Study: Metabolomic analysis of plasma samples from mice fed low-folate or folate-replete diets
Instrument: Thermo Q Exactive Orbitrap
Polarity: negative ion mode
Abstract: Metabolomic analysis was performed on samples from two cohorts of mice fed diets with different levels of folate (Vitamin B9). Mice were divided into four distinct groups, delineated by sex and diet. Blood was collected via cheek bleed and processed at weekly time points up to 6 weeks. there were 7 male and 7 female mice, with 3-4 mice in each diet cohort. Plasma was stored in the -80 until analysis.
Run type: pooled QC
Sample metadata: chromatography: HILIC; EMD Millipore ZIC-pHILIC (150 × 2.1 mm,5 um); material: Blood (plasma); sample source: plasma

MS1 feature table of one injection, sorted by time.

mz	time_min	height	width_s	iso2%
263.060	3.13	1.5e5	20	-
218.094	3.13	3.9e4	18	-
294.136	3.13	3.8e4	55	-
265.120	3.13	3.5e4	31	-
156.046	3.15	6.2e4	19	-
429.116	3.15	5.6e4	30	-
139.007	3.17	4.2e5	85	-
419.059	3.17	7.5e4	17	-
632.330	3.17	6.0e4	42	-
99.045	3.17	4.8e4	85	-
130.066	3.17	4.0e4	30	-
186.105	3.17	3.9e4	26	-
169.051	3.17	3.8e4	23	-
151.052	3.19	1.9e5	14	-
253.145	3.19	1.0e5	45	-
218.046	3.21	1.4e5	14	-
125.900	3.21	1.2e5	25	-
208.096	3.21	1.0e5	25	-
827.076	3.21	3.6e4	23	-
134.866	3.23	1.8e5	37	-
360.080	3.23	1.0e5	24	-
219.172	3.23	3.6e4	17	-
260.151	3.25	1.3e5	32	-
259.046	3.25	1.0e5	15	-
125.097	3.25	9.6e4	27	-
124.041	3.25	5.8e4	20	-
251.114	3.25	4.7e4	29	-
146.062	3.25	4.6e4	21	-
131.035	3.27	7.2e4	27	-
188.072	3.27	6.5e4	19	-
113.036	3.27	6.4e4	19	-
176.039	3.29	3.4e5	23	5
99.009	3.29	1.6e5	21	-
229.039	3.29	9.3e4	17	-
447.095	3.29	5.9e4	21	-
195.034	3.29	5.3e4	27	-
367.162	3.29	4.6e4	32	-
144.067	3.31	3.2e5	24	-
327.073	3.31	1.4e5	25	-
106.041	3.31	5.9e4	14	-
232.925	3.33	1.9e5	56	-
292.892	3.33	5.4e4	44	-
204.982	3.35	3.0e5	13	-
186.078	3.35	5.8e4	31	-
152.987	3.35	4.3e4	11	-
125.900	3.37	1.0e5	32	-
158.062	3.37	3.7e4	22	-
227.104	3.39	9.2e4	31	-
413.140	3.41	4.7e4	12	-
453.995	3.43	4.5e4	17	-
376.017	3.45	3.4e5	16	-
174.056	3.45	1.1e5	17	-
224.034	3.45	5.3e4	13	-
376.935	3.45	4.6e4	12	-
298.957	3.45	4.3e4	8	-
445.079	3.47	5.0e4	28	-
96.960	3.49	6.0e4	14	-
277.120	3.49	4.9e4	37	-
326.108	3.49	3.6e4	43	-
125.025	3.51	8.0e4	22	-
132.067	3.51	5.4e4	16	-
126.056	3.51	5.2e4	60	-
231.078	3.53	1.4e5	20	-
104.072	3.53	1.2e5	14	-
401.158	3.53	1.1e5	35	-
139.077	3.53	1.1e5	16	-
284.090	3.53	1.0e5	18	-
261.088	3.53	9.4e4	26	-
158.119	3.53	7.8e4	22	-
430.127	3.53	5.8e4	13	-
102.056	3.53	5.7e4	24	-
319.133	3.53	5.6e4	35	-
152.047	3.53	4.6e4	23	-
210.089	3.53	3.8e4	23	-
176.987	3.53	3.7e4	12	-
237.092	3.55	6.2e4	34	-
282.984	3.55	4.0e4	17	-
343.163	3.57	8.2e4	31	-
291.092	3.57	4.3e4	70	-
297.146	3.57	3.9e4	16	-
145.051	3.59	6.9e4	44	-
220.977	3.59	5.7e4	12	-
341.065	3.59	4.5e4	25	-
386.062	3.59	3.7e4	28	-
251.104	3.61	6.4e4	37	-
203.112	3.61	3.7e4	29	-
111.020	3.63	3.9e5	30	-
180.034	3.63	2.5e5	19	-
387.070	3.63	1.8e5	25	-
243.135	3.63	6.0e4	43	-
411.091	3.63	4.2e4	76	-
202.109	3.67	3.4e5	28	-
255.089	3.67	9.7e4	29	-
264.001	3.67	8.2e4	14	-
193.062	3.67	8.0e4	18	-
227.068	3.67	7.1e4	17	-
411.124	3.69	6.4e4	37	-
161.082	3.69	3.7e4	26	-
218.997	3.71	7.9e4	14	-
173.046	3.71	7.4e4	87	-
169.018	3.73	2.6e5	17	-
203.998	3.73	2.0e5	14	-
233.013	3.73	8.7e4	32	-
400.210	3.73	5.0e4	38	-
147.067	3.75	1.6e5	26	-
203.003	3.75	1.5e5	12	-
145.026	3.75	4.0e4	17	-
227.998	3.77	3.8e5	13	5
335.136	3.77	1.1e5	30	-
429.081	3.77	8.4e4	32	-
191.083	3.77	4.5e4	22	-
283.083	3.79	7.8e4	24	-
220.937	3.79	7.1e4	140	-
207.088	3.79	5.8e4	32	-
133.992	3.79	5.0e4	14	-
174.955	3.79	4.5e4	102	-
257.140	3.79	3.8e4	57	-
229.120	3.81	1.3e5	26	-
177.023	3.81	1.1e5	19	-
243.124	3.81	4.0e4	35	-
94.984	3.81	3.7e4	37	-
138.056	3.83	5.0e4	39	-
210.045	3.85	3.6e4	19	-
173.958	3.87	7.2e4	75	-
346.064	3.87	4.4e4	8	-
202.019	3.89	8.8e4	14	-
125.900	3.91	9.7e4	7	-
232.119	3.91	9.6e4	27	-
378.033	3.91	4.4e4	9	-
200.003	3.95	5.3e4	13	-
226.049	3.95	4.8e4	16	-
251.079	3.97	9.0e4	18	-
252.088	3.97	6.9e4	30	-
136.041	3.97	4.4e4	25	-
212.037	3.97	4.4e4	15	-
212.011	3.99	2.6e5	5	-
211.924	3.99	7.5e4	6	-
212.019	3.99	7.3e4	13	-
135.945	3.99	5.2e4	195	-
212.013	4.01	3.5e5	13	-
158.062	4.01	7.2e4	16	-
613.222	4.01	6.5e4	15	-
401.047	4.03	5.5e4	15	-
233.985	4.05	2.9e5	14	-
114.936	4.05	2.2e5	14	-
132.045	4.05	1.9e5	15	-
173.102	4.05	1.6e5	32	-
385.969	4.05	1.2e5	19	-
462.969	4.05	9.8e4	9	-
349.003	4.05	9.7e4	16	-
507.953	4.05	8.8e4	15	-
273.977	4.05	8.4e4	16	-
489.942	4.05	6.6e4	13	-
131.038	4.05	5.8e4	12	-
116.051	4.05	5.4e4	16	-
380.907	4.05	4.9e4	140	-
77.039	4.05	4.5e4	9	-
493.914	4.05	3.7e4	14	-
463.946	4.07	2.4e5	19	15
423.091	4.07	2.3e5	15	-
559.120	4.07	5.5e4	15	-
425.013	4.07	5.2e4	8	-
483.066	4.07	5.1e4	12	-
249.959	4.07	5.0e4	15	-
472.141	4.07	4.5e4	19	-
442.130	4.07	4.1e4	12	-
211.989	4.09	1.7e5	16	-
212.086	4.09	7.4e4	11	-
211.983	4.09	6.5e4	15	-
130.931	4.09	4.5e4	105	-
414.028	4.09	3.6e4	12	-
80.965	4.11	2.6e5	5	-
136.992	4.11	7.9e4	25	-
107.050	4.13	2.4e5	20	-
229.145	4.13	4.7e4	67	-
180.067	4.13	3.8e4	32	-
165.056	4.15	2.3e5	19	-
125.900	4.15	1.3e5	23	-
199.062	4.15	3.8e4	13	-
201.018	4.16	5.1e4	17	-
106.043	4.16	4.3e4	15	-
172.095	4.16	3.5e4	17	-
115.040	4.18	3.4e5	30	-
131.072	4.18	2.1e5	32	-
148.907	4.18	1.7e5	4	-
390.124	4.18	4.8e4	19	-
194.080	4.18	4.0e4	36	-
172.143	4.20	3.5e4	123	-
377.143	4.22	3.8e4	93	-
148.907	4.24	2.7e5	12	-
353.001	4.24	1.5e5	17	-
178.881	4.24	1.2e5	12	-
180.879	4.24	4.9e4	11	-
164.987	4.26	5.5e4	12	-
188.093	4.28	1.6e5	51	-
195.114	4.28	8.7e4	26	-
259.130	4.28	5.1e4	24	-
153.020	4.28	3.9e4	18	-
333.008	4.30	5.9e4	13	-
111.009	4.30	5.5e4	17	-
225.088	4.30	4.9e4	26	-
396.044	4.32	5.2e4	17	-
112.041	4.34	2.7e5	24	-
200.003	4.36	1.3e5	15	-
158.083	4.36	6.7e4	26	-
87.011	4.36	6.1e4	12	-
453.200	4.36	4.2e4	18	-
139.007	4.38	3.9e5	11	-
387.142	4.38	1.1e5	26	-
163.040	4.38	5.9e4	18	-
188.987	4.38	4.3e4	12	-
87.012	4.38	3.9e4	14	-
76.970	4.42	4.7e5	91	-
214.018	4.42	4.5e5	16	-
202.109	4.42	8.8e4	32	-
358.881	4.42	7.0e4	54	-
215.104	4.44	3.2e5	27	-
144.046	4.44	6.2e4	35	-
151.007	4.44	5.4e4	23	-
184.062	4.44	4.1e4	184	-
273.081	4.46	3.7e4	21	-
276.932	4.48	1.1e5	96	-
197.155	4.48	4.6e4	46	-
320.896	4.50	5.7e4	48	-
86.025	4.50	4.4e4	35	-
303.073	4.52	5.8e4	30	-
113.025	4.52	4.6e4	84	-
338.137	4.54	4.0e4	42	-
200.093	4.56	8.6e4	32	-
293.117	4.56	8.4e4	42	-
221.094	4.58	4.5e4	35	-
185.013	4.60	1.3e5	18	-
219.088	4.60	5.2e4	33	-
348.043	4.62	3.6e5	24	-
371.145	4.62	6.2e4	16	-
401.057	4.62	4.3e4	27	-
174.078	4.64	4.3e5	26	-
256.156	4.64	1.2e5	13	-
195.034	4.64	6.5e4	25	-
164.058	4.64	5.8e4	18	-
218.099	4.64	3.9e4	27	-
155.002	4.66	9.2e4	16	-
385.166	4.66	4.7e4	21	-
129.039	4.68	1.2e5	20	-
202.073	4.68	1.1e5	20	-
223.076	4.68	7.7e4	40	-
399.059	4.68	5.8e4	27	-
150.018	4.68	4.6e4	18	-
93.002	4.68	3.9e4	43	-
115.071	4.70	4.0e5	16	-
322.078	4.70	8.6e4	29	-
99.009	4.70	5.6e4	24	-
146.083	4.70	4.2e4	26	-
240.086	4.72	3.8e4	25	-
392.070	4.74	9.6e4	29	-
221.031	4.74	4.0e4	25	-
110.036	4.76	5.3e4	19	-
336.131	4.76	4.9e4	33	-
139.007	4.78	4.2e5	24	-
400.056	4.78	2.1e5	29	-
222.992	4.78	2.0e5	14	-
227.129	4.78	5.4e4	73	-
188.057	4.78	3.7e4	30	-
361.139	4.80	4.0e4	11	-
129.020	4.82	9.9e4	31	-
114.020	4.82	7.1e4	29	-
174.057	4.84	7.8e4	20	-
164.003	4.84	4.7e4	20	-
218.997	4.86	2.2e5	17	-
418.148	4.88	3.8e4	15	-
235.073	4.90	5.1e4	14	-
164.079	4.90	4.1e4	7	-
88.041	4.92	5.8e4	36	-
224.057	4.92	4.2e4	28	-
219.172	4.92	4.0e4	67	-
221.007	4.92	3.9e4	43	-
147.067	4.96	1.5e5	28	-
164.066	4.96	1.0e5	20	-
256.920	4.96	4.2e4	11	-
764.570	4.98	4.0e4	39	-
424.018	4.98	4.0e4	15	-
327.025	5.00	3.8e5	12	33
348.065	5.00	2.7e5	34	-
84.951	5.00	2.3e5	12	-
410.089	5.00	1.1e5	15	-
265.045	5.00	8.4e4	20	-
165.069	5.00	4.8e4	18	-
174.091	5.00	4.7e4	9	-
502.992	5.00	4.3e4	21	-
416.015	5.00	4.0e4	36	-
495.119	5.00	3.9e4	17	-
159.030	5.00	3.7e4	44	-
418.169	5.02	2.7e5	17	-
425.014	5.02	1.4e5	20	-
204.065	5.02	1.0e5	25	-
306.059	5.02	9.7e4	19	-
411.124	5.02	8.4e4	22	-
375.161	5.02	7.6e4	33	-
188.987	5.02	4.9e4	17	-
169.062	5.02	3.6e4	27	-
156.076	5.04	2.2e5	21	-
214.092	5.04	6.2e4	21	-
239.112	5.04	3.6e4	46	-
173.096	5.06	4.7e5	20	-
361.161	5.06	1.9e5	22	-
130.051	5.06	1.8e5	44	-
279.040	5.06	1.1e5	22	-
79.957	5.06	9.6e4	31	-
84.009	5.06	5.9e4	25	-
281.037	5.06	4.1e4	17	-
329.040	5.06	3.9e4	9	-
167.018	5.06	3.9e4	17	-
351.134	5.08	2.2e5	24	-
425.121	5.08	1.9e5	15	-
125.900	5.08	1.4e5	44	-
190.073	5.08	4.3e4	25	-
861.556	5.08	3.9e4	84	-
203.033	5.08	3.8e4	20	-
139.052	5.08	3.6e4	169	-
135.046	5.10	1.9e5	19	-
410.158	5.10	1.6e5	18	-
163.041	5.10	1.4e5	19	-
420.185	5.10	8.0e4	17	-
427.030	5.10	4.6e4	21	-
119.050	5.10	4.6e4	17	-
427.137	5.10	4.5e4	15	-
371.188	5.10	4.3e4	22	-
433.107	5.10	4.0e4	13	-
283.142	5.10	3.8e4	27	-
417.962	5.10	3.7e4	22	-
264.001	5.12	1.2e5	15	-
267.060	5.14	6.8e4	19	-
175.025	5.14	5.4e4	23	-
363.003	5.16	6.4e4	21	-
210.045	5.16	4.5e4	20	-
340.035	5.18	5.0e4	34	-
144.067	5.18	4.7e4	30	-
89.025	5.20	4.1e5	75	-
135.067	5.20	3.1e5	15	-
355.017	5.20	1.6e5	23	-
317.018	5.20	5.4e4	15	-
239.041	5.21	8.8e4	15	-
167.035	5.21	4.0e4	18	-
216.088	5.21	3.5e4	39	-
125.900	5.23	1.4e5	19	-
224.093	5.23	3.9e4	12	-
282.135	5.23	3.6e4	33	-
142.051	5.25	1.6e5	26	-
326.125	5.27	1.3e5	29	-
207.831	5.27	7.2e4	75	-
336.153	5.27	3.9e4	26	-
269.067	5.29	3.9e5	20	-
158.083	5.29	3.7e5	26	-
198.025	5.29	6.3e4	20	-
208.935	5.31	6.0e4	30	-
215.129	5.33	9.1e4	41	-
155.947	5.33	6.5e4	31	-
244.119	5.33	5.7e4	41	-
443.033	5.33	5.1e4	18	-
233.925	5.33	4.7e4	21	-
232.925	5.35	3.0e5	42	-
133.051	5.35	1.5e5	30	-
117.037	5.35	1.4e5	18	-
220.977	5.35	9.8e4	16	-
194.940	5.35	6.2e4	24	-
198.866	5.35	4.4e4	52	-
310.903	5.35	4.3e4	24	-
195.014	5.35	3.7e4	16	-
116.040	5.35	3.6e4	17	-
180.034	5.37	1.0e5	48	-
132.997	5.37	4.2e4	18	-
204.914	5.37	3.6e4	19	-
104.044	5.39	1.1e5	21	-
270.070	5.39	5.5e4	23	-
234.922	5.39	3.9e4	26	-
226.084	5.41	1.5e5	18	-
173.958	5.41	1.1e5	30	-
292.892	5.41	6.7e4	26	-
337.151	5.41	3.8e4	26	-
263.024	5.43	1.6e5	23	-
162.961	5.43	5.9e4	28	-
253.120	5.45	1.9e5	23	-
467.142	5.47	5.9e4	26	-
474.844	5.47	4.7e4	26	-
150.023	5.47	4.6e4	19	-
135.971	5.47	3.8e4	94	-
411.091	5.49	8.9e4	47	-
174.955	5.49	7.4e4	35	-
294.766	5.49	4.6e4	32	-
396.866	5.51	6.6e4	24	-
140.072	5.51	6.6e4	57	-
336.073	5.51	6.1e4	18	-
164.036	5.51	5.3e4	20	-
199.073	5.51	4.5e4	23	-
215.057	5.51	3.7e4	89	-
343.064	5.53	6.0e4	21	-
130.082	5.53	6.0e4	5	-
122.968	5.53	4.8e4	168	-
160.062	5.55	4.4e5	21	-
169.099	5.55	2.9e5	219	-
